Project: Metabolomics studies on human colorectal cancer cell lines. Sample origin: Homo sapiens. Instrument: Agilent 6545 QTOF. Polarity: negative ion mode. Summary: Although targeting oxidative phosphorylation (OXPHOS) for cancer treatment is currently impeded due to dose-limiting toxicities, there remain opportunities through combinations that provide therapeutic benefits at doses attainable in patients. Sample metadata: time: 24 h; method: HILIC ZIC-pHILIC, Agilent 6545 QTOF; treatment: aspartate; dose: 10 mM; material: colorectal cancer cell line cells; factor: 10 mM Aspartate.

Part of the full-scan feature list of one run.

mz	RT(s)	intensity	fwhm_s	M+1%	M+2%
253.018	613	2.1e3	11	-	-
419.078	613	2.0e3	15	-	-
411.089	614	2.2e3	20	-	-
120.053	614	5.9e3	21	-	-
138.001	614	2.1e3	13	-	-
247.453	615	3.1e3	8	-	-
147.066	615	2.6e3	39	-	-
196.045	616	3.1e3	24	-	-
394.998	616	4.0e3	9	-	-
250.979	616	2.2e3	10	-	-
173.092	618	2.5e3	23	-	-
436.109	618	2.9e3	5	-	-
293.196	618	2.6e3	7	-	-
352.098	619	8.7e3	7	-	-
189.032	621	2.7e3	5	-	-
344.999	622	4.2e3	199	-	-
560.900	623	6.4e3	22	-	-
253.017	625	2.7e3	25	-	-
344.063	626	2.3e3	25	-	-
281.003	627	3.3e3	9	-	-
252.034	629	6.6e3	98	-	-
231.005	629	5.5e3	175	-	-
265.148	629	2.0e3	82	-	-
331.000	631	3.0e3	16	-	-
280.903	631	2.6e3	102	-	-
471.966	631	2.4e3	16	-	-
411.092	631	2.3e3	23	-	-
526.040	631	2.2e3	59	-	-
188.052	633	2.9e3	113	-	-
250.976	633	2.3e3	32	-	-
358.880	633	2.0e3	145	-	-
352.097	634	9.5e3	11	-	-
171.013	635	2.8e3	150	-	-
544.993	636	2.6e3	9	-	-
320.895	638	2.7e3	77	-	-
111.019	639	4.1e3	26	-	-
603.986	639	2.8e3	7	-	-
139.014	640	2.1e3	20	-	-
120.053	641	4.8e3	10	-	-
247.453	641	3.0e3	12	-	-
494.994	641	2.9e3	8	-	-
116.048	641	2.7e3	26	-	-
138.019	642	2.2e3	32	-	-
352.097	643	7.8e3	11	26	-
161.064	643	4.2e3	26	-	-
306.057	643	2.2e3	16	-	-
326.035	644	2.9e3	8	-	-
164.035	646	2.7e3	56	-	-
344.097	646	2.5e3	23	-	-
169.098	647	2.9e3	135	-	-
98.025	648	3.0e3	28	-	-
116.035	649	5.2e3	29	-	-
436.110	649	2.4e3	5	-	-
74.025	650	3.9e3	25	-	-
444.997	651	3.0e3	3	-	-
289.003	652	2.4e3	9	-	-
138.019	652	2.2e3	22	-	-
325.204	654	3.0e3	18	-	-
92.026	656	2.3e3	19	-	-
147.060	656	4.2e3	24	-	-
339.038	656	2.4e3	25	-	-
250.977	656	2.1e3	29	-	-
445.980	656	2.0e3	27	-	-
204.064	657	4.4e3	30	-	-
494.995	657	2.6e3	5	-	-
84.009	657	2.0e3	85	-	-
351.154	658	6.6e3	20	31	-
115.021	658	5.8e3	21	-	-
221.012	658	5.1e3	4	-	-
114.024	658	2.2e3	20	-	-
221.030	658	2.2e3	10	-	-
288.986	658	4.0e3	32	-	-
199.036	658	2.0e3	20	-	-
192.998	659	3.6e3	18	-	-
269.978	659	2.6e3	28	-	-
331.001	659	2.3e3	11	-	-
338.036	660	8.3e3	27	-	-
120.053	660	5.8e3	30	-	-
394.998	660	4.2e3	20	-	-
135.031	660	7.8e3	20	-	-
147.045	660	6.8e3	25	-	-
270.975	660	6.2e3	25	-	-
135.045	660	3.8e3	22	-	-
270.995	660	3.4e3	26	-	-
293.197	660	2.4e3	61	-	-
416.111	661	3.6e3	16	-	-
189.039	661	2.6e3	22	-	-
353.099	661	2.0e3	8	-	-
338.058	662	4.6e3	23	-	-
238.128	662	3.5e3	49	-	-
560.900	663	6.4e3	40	-	-
115.035	663	3.5e3	20	-	-
204.081	664	2.1e3	22	-	-
146.061	666	4.3e3	22	-	-
331.000	666	2.2e3	5	-	-
436.109	667	2.2e3	22	-	-
283.283	667	2.0e3	74	-	-
418.099	669	3.4e3	5	-	-
353.101	669	2.3e3	41	-	-
147.028	669	2.0e3	68	-	-
295.002	669	2.1e3	30	-	-
189.076	670	4.3e3	24	-	-
223.039	670	2.3e3	25	-	-
311.188	671	3.0e3	28	-	-
189.093	671	2.1e3	24	-	-
188.051	671	3.0e3	5	-	-
603.987	672	2.8e3	21	-	-
352.097	674	7.0e3	10	-	-
435.106	674	6.9e3	9	-	-
138.000	674	2.7e3	72	-	-
344.042	675	2.8e3	38	-	-
418.099	678	2.9e3	5	-	-
326.031	679	3.4e3	87	-	-
191.017	681	2.5e3	26	-	-
245.918	683	2.4e3	168	-	-
985.001	684	5.2e3	733	-	-
444.997	685	3.4e3	9	-	-
250.975	686	2.0e3	5	-	-
146.966	687	5.1e3	36	-	-
146.980	688	3.2e3	34	-	-
188.956	688	2.1e3	51	-	-
174.016	688	2.0e3	18	-	-
394.998	689	4.5e3	33	-	-
235.037	689	3.3e3	18	-	-
247.455	689	2.8e3	13	-	-
213.016	689	2.5e3	9	-	-
152.002	690	7.2e3	22	-	-
250.978	690	2.1e3	4	-	-
79.958	691	2.1e3	35	-	-
235.972	692	2.3e3	22	-	-
391.093	693	1.9e3	14	-	-
494.995	694	2.5e3	7	-	-
560.899	695	6.1e3	49	-	-
152.017	695	3.3e3	24	-	-
96.990	698	2.3e3	4	-	-
116.036	699	2.3e3	24	-	-
215.064	699	2.0e3	25	-	-
304.051	702	2.1e3	20	-	-
247.454	703	2.8e3	5	-	-
161.046	704	5.5e3	24	-	-
217.101	704	5.3e3	24	-	-
213.030	704	4.0e3	26	-	-
250.976	706	2.2e3	14	-	-
295.004	706	2.1e3	7	-	-
131.105	707	5.1e3	23	-	-
138.019	707	2.4e3	17	-	-
133.050	707	2.0e3	22	-	-
494.993	708	3.1e3	3	-	-
161.061	708	2.7e3	27	-	-
135.104	708	3.0e3	18	-	-
283.163	708	2.4e3	26	-	-
94.005	708	2.2e3	20	-	-
213.013	710	7.4e3	26	-	-
111.033	710	6.3e3	28	-	-
150.033	710	5.3e3	27	-	-
416.112	710	3.0e3	16	-	-
281.111	711	6.4e3	25	21	-
257.077	711	3.4e3	25	-	-
223.170	711	2.8e3	22	-	-
280.063	711	2.8e3	21	-	-
287.131	711	2.1e3	22	-	-
301.041	711	2.0e3	11	-	-
155.025	712	7.1e3	28	-	-
120.053	712	5.3e3	11	-	-
444.997	712	3.2e3	14	-	-
409.944	712	2.5e3	30	-	-
131.091	712	9.2e3	22	-	-
281.132	713	3.4e3	24	-	-
603.987	713	2.7e3	12	-	-
138.001	713	2.3e3	14	-	-
304.000	713	2.3e3	18	-	-
295.002	713	2.1e3	20	-	-
418.099	714	3.2e3	12	-	-
149.045	714	2.1e3	18	-	-
494.994	716	3.3e3	6	-	-
257.097	716	2.6e3	16	-	-
190.031	717	6.0e3	592	-	-
281.003	717	3.9e3	125	-	-
303.001	718	4.8e3	29	-	-
1049.037	718	3.9e3	28	-	-
303.023	718	2.7e3	24	-	-
293.197	719	2.1e3	30	-	-
224.022	720	2.6e3	29	-	-
189.036	720	2.3e3	49	-	-
247.452	721	2.9e3	5	-	-
304.051	721	2.5e3	10	-	-
250.978	721	2.0e3	14	-	-
436.111	721	2.0e3	15	-	-
488.962	722	2.2e3	194	-	-
373.082	723	3.4e3	60	-	-
255.981	723	2.1e3	30	-	-
147.045	723	2.1e3	5	-	-
330.980	724	5.8e3	406	-	-
416.111	724	3.0e3	7	-	-
247.456	724	2.8e3	5	-	-
379.977	724	2.3e3	29	-	-
126.919	725	9.2e3	392	-	-
304.002	725	2.7e3	17	-	-
120.053	727	5.2e3	9	-	-
131.024	727	5.0e3	21	-	-
352.098	729	7.2e3	16	28	-
173.056	731	2.8e3	18	-	-
331.000	731	2.8e3	24	-	-
173.079	731	2.4e3	22	-	-
295.002	731	2.2e3	13	-	-
325.205	732	2.5e3	12	-	-
253.049	732	2.3e3	25	-	-
140.986	732	2.1e3	20	-	-
208.028	733	2.3e3	20	-	-
311.188	733	3.1e3	47	-	-
418.099	734	3.3e3	7	-	-
416.112	734	3.3e3	41	-	-
138.019	734	2.3e3	7	-	-
693.971	734	2.1e3	459	-	-
255.233	735	3.2e3	103	-	-
96.979	735	4.1e3	38	-	-
139.015	736	2.1e3	43	-	-
87.008	737	3.7e3	22	-	-
173.974	737	2.2e3	14	-	-
174.956	737	2.1e3	21	-	-
188.956	737	2.0e3	24	-	-
235.972	738	2.4e3	57	-	-
250.978	739	2.0e3	5	-	-
372.098	739	2.0e3	103	-	-
187.089	740	8.0e3	22	-	-
170.080	740	2.8e3	27	-	-
144.045	740	4.6e3	36	-	-
189.034	740	3.7e3	15	-	-
178.072	740	2.1e3	21	-	-
144.030	742	5.9e3	20	-	-
247.456	742	2.5e3	6	-	-
188.093	742	2.4e3	28	-	-
188.074	742	2.1e3	5	-	-
147.029	742	4.7e3	33	-	-
126.020	743	4.7e3	20	-	-
494.991	743	2.3e3	7	-	-
304.053	744	4.3e3	21	-	-
394.998	744	4.2e3	19	-	-
326.034	744	3.1e3	16	-	-
304.073	744	2.3e3	18	-	-
444.995	744	3.2e3	18	-	-
126.033	744	2.3e3	18	-	-
131.105	745	5.6e3	23	-	-
61.003	745	2.8e3	24	-	-
247.166	746	2.4e3	15	-	-
60.994	746	5.0e3	26	-	-
283.163	746	3.1e3	24	-	-
116.071	747	4.2e3	24	-	-
138.019	748	2.3e3	28	-	-
98.037	750	9.4e3	24	-	-
560.900	750	5.4e3	4	-	-
104.048	750	4.4e3	22	-	-
104.035	750	9.7e3	22	-	-
120.053	750	5.7e3	20	-	-
239.158	750	3.9e3	337	-	-
168.028	750	3.4e3	24	-	-
168.044	750	2.3e3	24	-	-
84.057	751	8.2e3	22	-	-
231.022	751	4.5e3	24	-	-
148.065	751	2.4e3	10	-	-
209.044	751	2.2e3	16	-	-
220.936	751	2.1e3	51	-	-
72.046	752	8.7e3	22	-	-
72.056	752	4.5e3	22	-	-
117.038	752	2.2e3	25	-	-
562.900	754	2.8e3	5	-	-
321.012	754	2.2e3	28	-	-
397.987	755	2.6e3	22	-	-
173.082	756	4.5e3	22	-	-
381.000	756	1.9e3	9	-	-
603.989	756	2.8e3	7	-	-
154.037	758	4.0e3	136	-	-
154.054	758	2.2e3	29	-	-
247.455	758	2.4e3	16	-	-
325.206	759	2.0e3	17	-	-
560.900	761	5.7e3	10	-	-
173.098	761	2.6e3	24	-	-
112.029	761	2.1e3	46	-	-
60.010	762	4.1e3	51	-	-
60.019	762	2.4e3	137	-	-
295.003	762	2.0e3	31	-	-
438.965	763	2.2e3	114	-	-
125.005	764	7.5e3	22	-	-
373.086	764	3.1e3	5	-	-
331.001	764	2.7e3	16	-	-
191.017	764	2.1e3	65	-	-
143.071	765	2.1e3	20	-	-
188.035	766	6.7e3	60	-	-
189.041	767	5.6e3	23	-	-
147.030	767	2.3e3	5	-	-
326.051	767	2.0e3	9	-	-
694.959	767	2.0e3	106	-	-
233.020	767	6.1e3	48	-	-
100.040	769	2.3e3	16	-	-
149.061	769	2.7e3	21	-	-
149.047	770	5.6e3	22	-	-
319.077	770	5.4e3	18	-	-
189.080	770	3.4e3	11	-	-
352.098	771	6.8e3	17	-	-
187.061	771	4.2e3	20	-	-
79.958	771	3.4e3	25	-	-
174.956	771	2.9e3	20	-	-
174.971	771	2.0e3	19	-	-
127.026	772	2.9e3	19	-	-
232.943	772	2.8e3	19	-	-
323.008	772	2.3e3	25	-	-
257.931	772	2.1e3	7	-	-
319.098	773	2.8e3	5	-	-
233.039	773	3.3e3	43	-	-
544.992	773	2.0e3	9	-	-
560.901	774	5.6e3	6	-	-
293.115	774	2.8e3	30	-	-
150.055	774	2.2e3	17	-	-
188.052	775	3.8e3	42	-	-
150.040	775	3.2e3	24	-	-
373.083	775	2.7e3	111	-	-
374.114	775	2.4e3	18	-	-
322.030	776	4.7e3	25	29	-
231.005	776	3.7e3	84	-	-
189.090	776	2.5e3	6	-	-
324.007	776	2.1e3	7	-	-
113.061	777	9.0e3	38	-	-
113.074	777	4.9e3	38	-	-
435.105	777	4.6e3	9	33	-
377.047	778	2.4e3	30	-	-
352.098	779	7.6e3	9	25	-
330.981	779	4.5e3	11	-	-
158.054	781	3.5e3	34	-	-
225.083	781	2.7e3	16	-	-
128.080	781	3.0e3	20	-	-
155.045	781	2.1e3	26	-	-
560.901	782	5.5e3	11	-	-
394.998	782	4.3e3	23	-	-
204.103	782	2.4e3	22	-	-
225.065	783	4.7e3	29	-	-
120.053	783	5.0e3	28	-	-
204.086	784	3.9e3	26	-	-
281.003	784	3.0e3	14	-	-
311.188	784	2.1e3	9	-	-
329.115	784	2.0e3	73	-	-
326.051	784	1.9e3	19	-	-
174.959	785	3.0e3	14	-	-
187.097	785	2.9e3	21	-	-
344.041	786	2.2e3	84	-	-
325.204	787	2.8e3	50	-	-
113.036	788	7.2e3	18	-	-
477.729	788	2.6e3	7	-	-
108.020	788	2.3e3	28	-	-
225.083	788	2.0e3	11	-	-
164.035	789	2.3e3	65	-	-
96.989	790	2.0e3	6	-	-
231.087	790	3.3e3	24	-	-
330.986	791	5.8e3	22	-	-
188.955	792	2.6e3	112	-	-
132.923	792	5.0e3	149	-	-
418.099	792	3.5e3	11	-	-
784.149	794	2.6e3	19	-	-
174.958	794	3.8e3	5	-	-
297.153	794	2.3e3	29	-	-
344.999	795	3.3e3	40	-	-
603.988	795	2.4e3	7	-	-
352.098	796	8.2e3	5	26	-
122.982	798	3.5e3	72	-	-
494.994	798	2.6e3	17	-	-
526.041	798	2.5e3	75	-	-
95.993	800	3.3e3	37	-	-
411.089	801	2.7e3	55	-	-
430.972	802	2.3e3	222	-	-
257.935	802	2.0e3	15	-	-
96.990	804	2.6e3	14	-	-
145.050	804	2.3e3	28	-	-
115.921	804	5.8e3	216	-	-
188.939	805	5.4e3	162	-	-
560.900	806	6.0e3	30	-	-
247.448	806	2.4e3	6	-	-
419.078	806	2.2e3	48	-	-
352.098	806	8.7e3	5	-	-
99.045	806	3.8e3	40	-	-
180.035	806	2.7e3	18	-	-
189.035	806	2.4e3	4	-	-
179.035	807	6.5e3	26	-	-
444.997	808	2.9e3	6	-	-
179.051	809	3.6e3	28	-	-
204.913	809	3.6e3	161	-	-
235.954	809	6.3e3	193	-	-
143.035	809	5.2e3	39	-	-
281.003	809	3.2e3	83	-	-
194.906	809	2.0e3	42	-	-
144.061	810	2.0e3	85	-	-
135.045	811	3.0e3	26	-	-
120.053	811	5.0e3	9	-	-
331.001	811	2.8e3	14	-	-
329.116	812	2.0e3	57	-	-
180.038	812	2.0e3	9	-	-
170.997	813	7.0e3	87	-	-
435.105	813	4.0e3	4	37	-
252.034	813	3.0e3	66	-	-
139.014	813	2.0e3	7	-	-
243.062	813	2.0e3	22	-	-
143.049	814	2.8e3	32	-	-
